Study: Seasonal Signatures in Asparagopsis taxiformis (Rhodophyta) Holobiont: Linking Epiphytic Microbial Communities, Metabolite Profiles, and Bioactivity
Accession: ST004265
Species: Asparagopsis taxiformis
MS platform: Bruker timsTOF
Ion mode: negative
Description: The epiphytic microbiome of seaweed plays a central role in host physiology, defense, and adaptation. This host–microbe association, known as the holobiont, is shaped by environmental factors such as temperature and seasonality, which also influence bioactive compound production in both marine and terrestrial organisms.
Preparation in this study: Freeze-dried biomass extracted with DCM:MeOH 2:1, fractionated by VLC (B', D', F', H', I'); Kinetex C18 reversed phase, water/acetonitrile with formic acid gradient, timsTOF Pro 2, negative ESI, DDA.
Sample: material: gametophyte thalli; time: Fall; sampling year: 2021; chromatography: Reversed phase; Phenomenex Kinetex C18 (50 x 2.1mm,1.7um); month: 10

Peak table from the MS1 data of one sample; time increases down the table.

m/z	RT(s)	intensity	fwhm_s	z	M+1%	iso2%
401.2907	560	1.7e4	7	1	22	-
666.3021	560	4.9e3	28	1	44	-
172.9106	564	2.0e4	9	-	-	-
307.2644	564	1.3e4	11	-	-	-
443.2420	565	3.6e4	49	1	31	44
494.3490	565	2.0e4	7	1	31	-
407.2654	567	9.1e4	61	1	29	10
467.2865	567	2.5e4	56	1	30	13
269.2488	569	2.2e5	7	1	20	2
453.2708	569	3.2e4	35	1	32	12
561.0491	569	1.8e4	7	-	-	-
559.0515	569	9.5e3	7	-	-	-
599.5438	569	9.4e3	7	1	44	-
479.3742	571	1.7e5	7	1	31	-
465.3587	571	5.1e4	6	1	28	-
563.0458	571	1.4e4	7	-	-	-
511.1373	573	3.6e4	6	-	-	-
509.1403	573	2.8e4	6	-	-	-
513.1345	573	1.8e4	6	-	-	-
589.1250	573	1.1e4	6	-	-	-
305.2491	573	8.2e3	8	-	-	-
216.8330	573	7.8e3	161	-	-	-
517.3534	573	6.5e3	8	-	-	-
545.0986	575	9.6e4	7	-	-	-
499.0930	575	6.0e4	7	-	-	-
547.0958	575	6.0e4	7	1	21	34
543.1018	575	5.8e4	7	-	-	-
501.0899	575	4.0e4	7	-	-	-
242.1765	575	3.2e4	11	1	14	-
658.2773	575	2.8e4	13	1	27	-
561.1112	575	2.3e4	6	-	-	-
557.1170	575	2.2e4	6	-	-	-
157.1234	575	1.8e4	11	-	-	-
672.2928	575	1.5e4	13	1	34	-
649.2974	575	1.3e4	7	-	-	-
323.2596	576	6.9e3	11	-	-	-
417.3383	576	5.3e3	9	1	37	-
395.3165	580	3.0e4	7	1	29	-
411.2905	580	8.7e3	7	-	-	-
720.2941	580	5.5e3	11	1	31	-
295.2646	584	1.4e5	9	1	21	3
625.5595	584	5.1e3	7	1	51	-
459.3482	587	8.2e3	7	-	-	-
509.2614	587	5.4e3	124	-	-	-
477.3585	587	4.9e3	7	-	-	-
369.3014	589	1.8e4	7	1	20	-
339.3271	593	9.8e4	11	1	24	3
473.2826	593	7.4e4	8	1	31	-
383.3532	593	1.3e4	9	-	-	-
681.2960	593	1.0e4	8	-	-	-
230.8310	593	8.8e3	40	-	-	-
700.3243	594	1.5e5	16	1	31	6
658.2778	594	6.3e4	11	1	26	4
672.2933	594	2.5e4	11	1	31	-
516.2883	594	2.4e4	14	1	31	-
556.3009	594	7.6e3	16	1	38	-
666.3019	594	6.8e3	14	1	36	-
686.3086	596	4.2e5	14	1	32	5
312.2912	596	2.8e4	18	1	23	-
640.3033	596	1.9e4	16	1	34	-
676.2788	596	1.4e4	16	1	33	33
496.2821	596	1.1e4	16	1	27	-
476.2759	596	1.1e4	16	1	29	-
391.0211	596	9.7e3	13	-	-	-
924.5742	596	8.5e3	7	-	-	-
332.2972	596	6.4e3	14	1	22	-
680.3176	596	6.2e3	16	-	-	-
405.0367	596	5.9e3	14	-	-	-
476.3387	596	5.4e3	11	-	-	-
283.2645	598	1.9e6	7	1	19	2
613.5601	598	4.8e4	9	1	42	13
757.6561	598	9.2e3	7	1	50	-
581.4061	598	8.4e3	7	-	-	-
441.2631	598	4.9e3	49	-	-	-
365.3427	600	2.1e4	13	1	25	-
477.3588	601	2.5e4	7	1	33	-
463.3429	601	1.4e4	5	-	-	-
405.2862	603	6.1e3	85	1	36	-
309.2803	605	2.3e4	7	-	-	-
523.3999	605	1.8e4	7	1	29	-
397.3324	605	1.1e4	13	1	25	-
445.3689	607	6.4e4	9	1	31	6
683.3911	611	1.3e4	7	1	43	27
735.0029	613	1.1e5	6	1	26	80
733.0056	613	5.5e4	6	1	24	-
749.0188	613	4.4e4	6	-	-	-
738.9976	613	3.8e4	6	-	-	-
751.0157	613	3.6e4	6	-	-	-
688.9977	613	3.2e4	6	-	-	-
690.9951	613	2.5e4	6	-	-	-
747.0214	613	2.3e4	6	-	-	-
687.0007	613	1.8e4	6	-	-	-
753.0134	613	1.6e4	6	-	-	-
724.9741	613	8.3e3	6	-	-	-
701.0418	614	4.9e4	6	-	-	-
703.0392	614	3.1e4	6	-	-	-
699.0448	614	3.0e4	6	-	-	-
715.0580	614	1.6e4	6	-	-	-
720.2947	614	9.7e3	11	1	31	-
328.2861	614	5.0e3	9	-	-	-
451.2930	616	1.1e4	116	1	33	-
561.4522	618	1.8e4	13	1	39	-
827.5528	618	1.4e4	8	1	53	17
124.9245	618	1.3e4	9	-	-	-
126.9223	618	1.2e4	9	-	-	-
461.3630	618	5.2e3	8	-	-	-
697.4069	620	6.7e4	8	1	41	26
311.2958	620	2.1e4	8	-	-	-
134.8948	620	8.7e3	92	-	-	-
389.3093	624	1.3e5	79	1	28	7
375.2937	624	9.9e4	72	1	27	6
459.3268	624	1.3e4	11	1	36	-
329.2884	626	8.3e4	54	1	25	-
686.3084	628	1.8e5	13	1	29	6
700.3242	628	6.0e4	13	1	32	-
655.3972	628	5.0e3	8	-	-	-
297.2804	630	2.7e4	7	1	22	-
540.2560	630	2.1e4	7	-	-	-
172.9106	630	2.0e4	7	-	-	-
681.4128	630	8.5e3	9	1	46	-
162.8817	633	1.0e4	5	-	-	-
331.2870	633	5.0e3	75	-	-	-
668.3182	635	1.9e4	17	1	32	-
475.1846	635	1.5e4	7	-	-	-
479.3742	635	1.3e4	9	1	34	-
465.3590	635	1.0e4	7	-	-	-
682.3334	635	6.7e3	9	1	35	-
723.4230	635	5.2e3	5	-	-	-
727.4172	637	1.3e4	9	1	42	-
669.4111	637	1.1e4	7	1	41	-
679.3959	639	7.7e3	8	1	46	-
713.4035	639	5.1e3	8	-	-	-
720.2940	641	1.0e4	11	1	30	-
734.3098	641	5.2e3	11	1	33	-
326.2705	643	3.5e4	9	1	22	-
112.9857	643	3.2e4	90	-	-	-
409.3109	643	2.2e4	9	-	-	-
736.2885	643	1.3e4	11	1	33	-
725.4385	643	1.1e4	9	1	44	-
695.4273	643	8.6e3	8	1	50	-
344.2809	643	8.3e3	15	1	32	-
459.3267	643	7.3e3	8	-	-	-
282.2804	643	6.8e3	9	-	-	-
549.3833	643	4.9e3	74	-	-	-
311.2958	644	1.8e4	13	-	-	-
522.3926	644	1.2e4	94	-	-	-
547.4220	644	7.3e3	90	-	-	-
621.4010	644	6.7e3	8	-	-	-
732.2941	644	5.6e3	6	-	-	-
423.4208	646	3.6e4	34	1	29	6
711.4220	646	2.6e4	8	1	42	-
162.9825	646	2.2e4	8	-	-	-
505.3897	646	1.4e4	8	-	-	-
482.3486	646	1.4e4	6	-	-	-
491.3744	646	1.3e4	9	-	-	-
130.9985	646	1.3e4	8	-	-	-
534.3029	646	7.1e3	8	-	-	-
713.4380	648	8.1e4	9	1	43	12
117.9287	648	1.0e4	52	-	-	-
172.9105	650	3.0e4	8	-	-	-
534.1777	650	1.6e4	8	-	-	-
536.1748	650	9.9e3	8	-	-	-
380.7144	650	7.3e3	53	-	-	-
775.4382	650	5.2e3	9	1	52	-
336.3274	652	1.1e5	7	1	24	-
396.3485	652	1.2e4	9	-	-	-
699.4208	652	9.5e3	9	1	44	-
725.4035	652	5.3e3	7	-	-	-
172.9581	652	5.3e3	41	-	-	-
382.3330	652	5.2e3	9	-	-	-
681.4123	654	1.9e4	9	1	42	15
669.4117	654	1.4e4	9	1	38	-
743.4489	654	9.2e3	13	1	48	-
725.4397	654	8.9e3	11	-	-	-
727.4168	654	8.6e3	17	-	-	-
657.4117	654	7.6e3	9	-	-	-
695.3917	654	7.2e3	17	1	40	-
652.5884	654	5.4e3	30	-	-	-
654.3027	656	7.7e4	7	1	30	6
484.3058	656	4.6e4	7	1	26	-
753.4335	656	1.1e4	7	-	-	-
717.4351	656	9.3e3	13	1	35	-
718.3148	657	1.9e6	13	1	30	5
312.2911	657	4.6e5	17	1	21	3
694.2704	657	4.6e5	13	1	28	35
509.3619	657	2.1e5	27	1	38	46
677.5497	657	1.2e5	24	1	52	49
423.0275	657	7.0e4	17	1	11	-
462.3592	657	4.1e4	7	-	-	-
409.0119	657	3.2e4	17	1	10	-
598.2750	657	2.9e4	13	1	30	-
578.2690	657	1.1e4	17	1	37	-
501.4125	657	7.1e3	56	1	35	-
731.4473	657	6.7e3	24	1	50	-
719.5509	657	6.3e3	18	1	47	-
729.6258	657	6.1e3	43	1	64	-
704.2992	659	1.9e6	15	1	30	5
533.4064	659	1.4e5	55	1	41	13
701.5940	659	1.1e5	38	1	51	21
533.3522	659	6.5e4	36	1	45	17
